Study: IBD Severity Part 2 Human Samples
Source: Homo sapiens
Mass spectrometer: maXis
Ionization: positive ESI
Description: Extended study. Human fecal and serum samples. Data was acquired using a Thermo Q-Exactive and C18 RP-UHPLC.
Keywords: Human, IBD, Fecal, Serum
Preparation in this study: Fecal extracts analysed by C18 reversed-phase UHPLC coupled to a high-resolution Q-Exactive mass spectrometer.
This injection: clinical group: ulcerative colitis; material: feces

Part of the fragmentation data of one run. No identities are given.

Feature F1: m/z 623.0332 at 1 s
623.0324 : 10000
540.0067 : 8233
477.9902 : 3037
558.0156 : 2308
475.9938 : 1632
455.9863 : 1505
393.9713 : 1371
415.9720 : 1293
541.0055 : 999
413.9758 : 743
331.9534 : 669
478.9909 : 527
457.9839 : 490
289.9438 : 460
351.9631 : 430
269.9370 : 402

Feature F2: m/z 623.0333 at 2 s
623.0316 : 10000
540.0067 : 8933
477.9900 : 3262
558.0151 : 2256
475.9933 : 1632
393.9691 : 1384
415.9720 : 1249
455.9865 : 1151
413.9771 : 1098
541.0097 : 1082
351.9592 : 553
331.9522 : 526
457.9852 : 450
289.9435 : 379
478.9887 : 372
353.9545 : 342

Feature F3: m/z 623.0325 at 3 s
623.0326 : 10000
540.0054 : 7378
558.0179 : 2322
477.9881 : 1992
475.9937 : 1641
393.9743 : 1429
455.9870 : 1290
541.0097 : 1093
415.9749 : 854
413.9759 : 731
331.9537 : 488
351.9576 : 469
457.9817 : 427
478.9898 : 374

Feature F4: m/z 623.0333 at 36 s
623.0322 : 10000
540.0058 : 7689
477.9885 : 2781
558.0211 : 2518
393.9720 : 1840
455.9901 : 1201
475.9932 : 1191
415.9727 : 1060
541.0080 : 931
413.9763 : 857
331.9560 : 701
457.9806 : 685
353.9558 : 522
289.9429 : 507
351.9606 : 414
602.0204 : 375
478.9850 : 371
391.9761 : 356
269.9374 : 350
559.0174 : 347
333.9508 : 337
267.9428 : 334

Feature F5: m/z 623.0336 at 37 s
623.0316 : 10000
540.0059 : 8644
477.9899 : 2858
558.0167 : 2040
393.9704 : 1683
475.9936 : 1569
455.9858 : 1137
415.9719 : 1001
413.9787 : 954
541.0104 : 934
331.9530 : 795
351.9587 : 605
457.9829 : 560
289.9446 : 417
269.9361 : 358
353.9588 : 340

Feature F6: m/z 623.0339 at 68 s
623.0314 : 10000
540.0065 : 7669
477.9893 : 3042
558.0139 : 2038
475.9942 : 1842
393.9731 : 1680
455.9868 : 1352
415.9749 : 1074
413.9734 : 1064
541.0067 : 975
351.9611 : 806
331.9539 : 504
457.9863 : 480
290.9290 : 416

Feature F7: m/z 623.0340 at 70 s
623.0312 : 10000
540.0056 : 8806
477.9899 : 3307
558.0166 : 2426
455.9855 : 1642
475.9961 : 1626
393.9694 : 1425
413.9791 : 969
541.0092 : 680
331.9523 : 639
415.9723 : 561
457.9816 : 476
478.9933 : 394
269.9356 : 371
351.9572 : 348

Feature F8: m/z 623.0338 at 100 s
623.0316 : 10000
540.0058 : 7378
477.9895 : 3338
558.0168 : 2849
475.9926 : 1825
455.9879 : 1582
393.9706 : 1149
415.9735 : 1090
413.9754 : 917
331.9546 : 842
541.0099 : 768
351.9623 : 678
478.9944 : 500
559.0162 : 444
373.9644 : 419
349.9640 : 411
290.9265 : 393
456.9935 : 385
457.9878 : 369

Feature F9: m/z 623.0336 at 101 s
623.0333 : 10000
540.0059 : 7960
477.9874 : 3292
558.0178 : 2963
475.9935 : 1667
415.9725 : 1637
455.9914 : 1632
393.9709 : 1301
541.0095 : 975
413.9760 : 951
331.9521 : 718
351.9583 : 715
353.9579 : 415
371.9727 : 414

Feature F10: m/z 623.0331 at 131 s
623.0312 : 10000
540.0066 : 8869
558.0161 : 3147
477.9895 : 2446
455.9868 : 1630
475.9935 : 1556
393.9698 : 1489
415.9746 : 1300
541.0089 : 1051
331.9551 : 820
457.9839 : 725
413.9783 : 583
351.9634 : 471
289.9443 : 466
267.9405 : 432
602.0245 : 431
291.9404 : 371

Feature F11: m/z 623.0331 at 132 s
623.0330 : 10000
540.0054 : 7332
477.9902 : 3178
558.0159 : 2670
475.9928 : 1763
393.9704 : 1181
415.9721 : 1071
455.9861 : 1048
413.9754 : 965
541.0061 : 811
457.9832 : 565
331.9522 : 553
125.9904 : 418
559.0183 : 413
289.9471 : 365
395.9703 : 338
478.9914 : 334

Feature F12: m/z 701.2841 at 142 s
701.2832 : 10000
644.0137 : 1449
602.0333 : 685
330.1054 : 602
300.1432 : 388
397.1455 : 369
